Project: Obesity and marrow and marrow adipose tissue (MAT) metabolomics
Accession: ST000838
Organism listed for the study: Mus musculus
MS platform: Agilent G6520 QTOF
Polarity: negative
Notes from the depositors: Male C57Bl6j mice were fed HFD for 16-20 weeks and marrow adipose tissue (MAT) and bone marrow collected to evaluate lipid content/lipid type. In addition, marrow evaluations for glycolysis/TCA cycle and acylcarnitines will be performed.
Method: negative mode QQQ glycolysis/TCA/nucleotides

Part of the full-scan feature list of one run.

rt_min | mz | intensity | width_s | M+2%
12.64 | 487.332 | 1.7e3 | 17 | -
12.64 | 310.881 | 1.5e3 | 18 | -
12.64 | 459.322 | 1.1e3 | 28 | -
12.64 | 442.771 | 1.0e3 | 7 | -
12.65 | 475.368 | 1.2e3 | 8 | -
12.67 | 417.307 | 2.6e3 | 17 | -
12.67 | 479.343 | 1.5e3 | 32 | -
12.67 | 253.219 | 1.3e3 | 53 | -
12.67 | 380.792 | 1.2e3 | 51 | -
12.67 | 278.905 | 1.1e3 | 21 | -
12.67 | 282.253 | 1.1e3 | 31 | -
12.69 | 245.116 | 1.6e3 | 15 | -
12.69 | 507.370 | 1.5e3 | 58 | -
12.69 | 99.007 | 1.5e3 | 36 | -
12.69 | 479.346 | 1.3e3 | 19 | -
12.69 | 473.360 | 1.2e3 | 20 | -
12.69 | 384.813 | 1.0e3 | 15 | -
12.70 | 238.897 | 1.9e3 | 8 | -
12.70 | 330.789 | 1.1e3 | 22 | -
12.70 | 474.801 | 1.0e3 | 23 | -
12.72 | 518.397 | 2.4e3 | 30 | -
12.72 | 360.831 | 1.4e3 | 27 | -
12.72 | 536.407 | 1.2e3 | 28 | -
12.74 | 419.319 | 2.8e3 | 34 | -
12.74 | 435.341 | 2.4e3 | 11 | -
12.74 | 515.375 | 2.3e3 | 18 | -
12.74 | 302.879 | 2.1e3 | 36 | -
12.75 | 423.350 | 2.7e3 | 33 | -
12.75 | 461.332 | 2.7e3 | 33 | -
12.75 | 360.837 | 1.3e3 | 10 | -
12.75 | 262.939 | 1.2e3 | 9 | -
12.75 | 469.375 | 1.1e3 | 12 | -
12.77 | 274.825 | 2.1e3 | 54 | -
12.79 | 467.373 | 2.2e3 | 25 | -
12.79 | 328.165 | 1.1e3 | 11 | -
12.80 | 405.302 | 1.1e3 | 25 | -
12.80 | 176.049 | 1.0e3 | 21 | -
12.82 | 254.862 | 2.3e3 | 34 | -
12.82 | 499.382 | 1.4e3 | 9 | -
12.84 | 244.908 | 2.0e3 | 87 | -
12.84 | 260.877 | 1.3e3 | 13 | -
12.85 | 421.335 | 3.1e3 | 37 | -
12.85 | 286.914 | 1.7e3 | 51 | -
12.85 | 368.840 | 1.4e3 | 41 | -
12.85 | 270.836 | 1.2e3 | 13 | -
12.85 | 288.806 | 1.1e3 | 11 | -
12.85 | 154.947 | 1.0e3 | 6 | -
12.85 | 502.732 | 1.0e3 | 21 | -
12.87 | 499.376 | 1.6e3 | 11 | -
12.87 | 451.354 | 1.3e3 | 16 | -
12.89 | 378.797 | 1.7e3 | 36 | -
12.89 | 360.840 | 1.4e3 | 15 | -
12.89 | 334.811 | 1.1e3 | 8 | -
12.90 | 225.067 | 3.8e3 | 14 | -
12.90 | 264.871 | 1.7e3 | 85 | -
12.90 | 424.810 | 1.2e3 | 41 | -
12.90 | 176.047 | 1.0e3 | 72 | -
12.90 | 484.377 | 1.0e3 | 8 | -
12.92 | 154.944 | 1.3e3 | 15 | -
12.92 | 296.869 | 1.2e3 | 10 | -
12.94 | 338.805 | 1.4e3 | 27 | -
12.94 | 451.350 | 1.2e3 | 8 | -
12.94 | 288.801 | 1.2e3 | 5 | -
12.95 | 220.940 | 1.6e3 | 23 | -
12.95 | 473.364 | 1.5e3 | 25 | -
12.95 | 396.767 | 1.2e3 | 20 | -
12.95 | 409.329 | 1.2e3 | 6 | -
12.95 | 490.364 | 1.0e3 | 4 | -
12.95 | 240.894 | 1.0e3 | 9 | -
12.97 | 272.830 | 2.6e3 | 43 | -
12.99 | 435.322 | 1.3e3 | 10 | -
12.99 | 278.902 | 1.3e3 | 5 | -
13.00 | 238.904 | 1.6e3 | 14 | -
13.02 | 489.360 | 3.4e3 | 18 | -
13.02 | 296.859 | 1.1e3 | 6 | -
13.02 | 312.841 | 1.0e3 | 11 | -
13.04 | 378.798 | 1.5e3 | 13 | -
13.05 | 196.905 | 2.2e3 | 98 | -
13.05 | 254.865 | 2.1e3 | 26 | -
13.05 | 393.303 | 1.7e3 | 22 | -
13.05 | 376.807 | 1.5e3 | 28 | -
13.05 | 394.770 | 1.5e3 | 33 | -
13.05 | 330.794 | 1.2e3 | 16 | -
13.07 | 368.836 | 1.3e3 | 19 | -
13.07 | 426.799 | 1.1e3 | 22 | -
13.09 | 310.879 | 1.5e3 | 8 | -
13.09 | 423.344 | 1.3e3 | 13 | -
13.09 | 294.878 | 9.9e2 | 4 | -
13.10 | 318.843 | 2.1e3 | 41 | -
13.10 | 288.802 | 1.6e3 | 7 | -
13.10 | 312.845 | 1.1e3 | 21 | -
13.10 | 440.781 | 1.1e3 | 33 | -
13.12 | 400.787 | 1.5e3 | 19 | -
13.14 | 288.623 | 2.4e3 | 12 | -
13.14 | 458.752 | 1.5e3 | 53 | -
13.14 | 386.803 | 1.0e3 | 25 | -
13.15 | 262.875 | 3.6e3 | 77 | -
13.15 | 326.854 | 1.7e3 | 25 | -
13.15 | 310.874 | 1.3e3 | 14 | -
13.15 | 434.773 | 1.0e3 | 7 | -
13.17 | 214.870 | 3.0e3 | 117 | -
13.17 | 442.775 | 1.6e3 | 33 | -
13.17 | 392.777 | 1.3e3 | 35 | -
13.19 | 249.977 | 2.0e3 | 175 | -
13.19 | 441.361 | 1.9e3 | 11 | -
13.20 | 216.866 | 2.0e3 | 83 | -
13.20 | 360.845 | 1.1e3 | 15 | -
13.20 | 217.086 | 1.1e3 | 15 | -
13.22 | 336.811 | 2.7e3 | 85 | -
13.22 | 254.870 | 2.4e3 | 14 | -
13.22 | 326.857 | 1.9e3 | 12 | -
13.22 | 180.938 | 1.6e3 | 9 | -
13.22 | 410.746 | 1.5e3 | 24 | -
13.22 | 378.806 | 1.4e3 | 46 | -
13.22 | 460.746 | 1.2e3 | 37 | -
13.25 | 272.833 | 2.1e3 | 33 | -
13.25 | 407.287 | 1.2e3 | 23 | -
13.27 | 505.352 | 1.2e3 | 20 | -
13.28 | 280.850 | 1.8e3 | 10 | -
13.28 | 302.886 | 1.7e3 | 16 | -
13.28 | 384.812 | 1.6e3 | 39 | -
13.30 | 328.165 | 3.2e3 | 12 | -
13.30 | 382.821 | 1.1e3 | 76 | -
13.30 | 402.782 | 1.0e3 | 10 | -
13.32 | 394.773 | 1.6e3 | 42 | -
13.32 | 400.787 | 1.4e3 | 10 | -
13.32 | 246.898 | 1.2e3 | 19 | -
13.33 | 442.776 | 1.1e3 | 28 | -
13.35 | 181.007 | 1.4e3 | 29 | -
13.35 | 522.729 | 1.0e3 | 23 | -
13.37 | 254.874 | 1.8e3 | 14 | -
13.37 | 338.807 | 1.6e3 | 85 | -
13.37 | 232.061 | 1.5e3 | 15 | -
13.37 | 513.282 | 1.2e3 | 14 | -
13.38 | 318.851 | 2.1e3 | 23 | -
13.38 | 236.917 | 1.7e3 | 10 | -
13.40 | 256.633 | 1.7e3 | 12 | -
13.40 | 389.273 | 1.4e3 | 31 | -
13.42 | 512.273 | 3.7e3 | 12 | -
13.42 | 481.240 | 1.7e3 | 14 | -
13.42 | 360.847 | 1.2e3 | 20 | -
13.42 | 440.788 | 1.1e3 | 55 | -
13.42 | 534.256 | 1.0e3 | 14 | -
13.43 | 220.941 | 2.0e3 | 44 | -
13.43 | 550.229 | 1.2e3 | 13 | -
13.45 | 453.326 | 2.0e3 | 13 | -
13.45 | 180.950 | 1.7e3 | 42 | -
13.45 | 290.804 | 1.4e3 | 10 | -
13.45 | 345.284 | 1.2e3 | 16 | -
13.48 | 236.919 | 1.7e3 | 29 | -
13.48 | 270.839 | 1.7e3 | 38 | -
13.48 | 154.944 | 1.5e3 | 10 | -
13.48 | 296.873 | 1.1e3 | 49 | -
13.48 | 253.220 | 1.0e3 | 24 | -
13.50 | 474.730 | 1.3e3 | 13 | -
13.52 | 282.254 | 1.0e3 | 49 | -
13.52 | 330.806 | 1.0e3 | 12 | -
13.52 | 134.940 | 1.0e3 | 18 | -
13.53 | 435.259 | 2.0e3 | 17 | -
13.53 | 400.793 | 1.6e3 | 7 | -
13.55 | 334.816 | 2.1e3 | 35 | -
13.55 | 94.981 | 1.1e3 | 71 | -
13.55 | 378.814 | 1.0e3 | 8 | -
13.57 | 288.805 | 2.0e3 | 127 | -
13.57 | 294.877 | 1.6e3 | 40 | -
13.57 | 312.839 | 1.2e3 | 34 | -
13.57 | 468.711 | 1.2e3 | 27 | -
13.60 | 254.874 | 1.7e3 | 11 | -
13.60 | 203.067 | 1.3e3 | 20 | -
13.60 | 256.869 | 1.1e3 | 14 | -
13.63 | 457.240 | 3.9e3 | 15 | -
13.63 | 280.846 | 2.1e3 | 111 | -
13.63 | 370.753 | 1.2e3 | 19 | -
13.65 | 278.849 | 4.3e3 | 146 | -
13.65 | 260.882 | 2.4e3 | 114 | -
13.65 | 232.839 | 1.5e3 | 13 | -
13.65 | 418.767 | 1.2e3 | 25 | -
13.65 | 532.691 | 1.2e3 | 47 | -
13.65 | 538.703 | 1.0e3 | 20 | -
13.67 | 394.777 | 1.5e3 | 30 | -
13.67 | 476.725 | 1.2e3 | 31 | -
13.68 | 294.823 | 4.2e3 | 60 | -
13.68 | 410.747 | 1.9e3 | 45 | -
13.68 | 458.243 | 1.2e3 | 16 | -
13.70 | 296.821 | 2.1e3 | 50 | -
13.70 | 326.853 | 1.8e3 | 40 | -
13.70 | 474.727 | 1.6e3 | 19 | -
13.70 | 428.712 | 1.5e3 | 30 | -
13.70 | 310.858 | 1.3e3 | 14 | -
13.70 | 402.782 | 1.3e3 | 36 | -
13.70 | 274.829 | 1.0e3 | 13 | -
13.70 | 306.774 | 1.0e3 | 44 | -
13.72 | 72.971 | 1.0e3 | 38 | -
13.73 | 138.943 | 3.8e3 | 191 | -
13.73 | 354.782 | 1.8e3 | 62 | -
13.73 | 472.727 | 1.3e3 | 53 | -
13.75 | 132.945 | 2.4e3 | 113 | -
13.75 | 270.843 | 1.7e3 | 27 | -
13.75 | 458.753 | 1.4e3 | 56 | -
13.75 | 376.818 | 1.4e3 | 31 | -
